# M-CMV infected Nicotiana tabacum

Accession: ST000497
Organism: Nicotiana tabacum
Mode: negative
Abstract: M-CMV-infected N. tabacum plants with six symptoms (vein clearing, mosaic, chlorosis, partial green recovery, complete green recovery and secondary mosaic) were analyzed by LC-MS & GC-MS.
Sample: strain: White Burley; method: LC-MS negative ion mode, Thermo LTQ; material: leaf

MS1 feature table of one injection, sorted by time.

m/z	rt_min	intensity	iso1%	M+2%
727.2	1.57	2.1e3	28	-
377.3	1.57	1.1e3	-	-
419.2	1.58	4.2e3	-	-
430.8	1.58	2.3e3	-	-
469.0	1.58	1.1e3	-	-
351.2	1.58	7.9e2	-	-
295.2	1.59	1.2e3	-	-
423.3	1.59	8.1e2	-	-
375.1	1.59	7.7e2	-	-
316.6	1.59	1.4e3	-	-
634.2	1.59	1.2e3	-	-
350.2	1.59	6.8e2	-	-
180.0	1.60	5.8e3	-	-
251.1	1.60	5.3e3	-	-
170.0	1.60	3.5e3	-	-
250.3	1.60	2.6e3	-	-
192.1	1.60	1.9e3	-	-
331.9	1.60	1.6e3	-	-
355.2	1.60	1.6e3	-	-
268.2	1.60	1.6e3	-	-
347.1	1.60	7.6e2	-	-
204.0	1.61	3.4e3	-	-
437.1	1.61	1.7e3	40	-
206.1	1.61	1.6e3	-	-
218.1	1.61	1.5e3	-	-
196.0	1.61	1.4e3	-	-
428.0	1.61	1.0e3	32	-
356.2	1.61	9.1e2	-	-
167.0	1.62	5.3e3	-	-
377.2	1.62	2.2e3	35	-
175.1	1.63	3.1e3	-	-
421.3	1.63	2.8e3	21	-
217.2	1.63	2.5e3	-	-
335.2	1.63	2.5e3	-	-
290.1	1.63	1.3e3	-	-
323.2	1.63	6.8e2	-	-
380.3	1.63	1.5e3	30	23
373.1	1.63	1.3e3	-	-
210.1	1.63	7.6e2	-	-
325.2	1.64	2.1e3	-	-
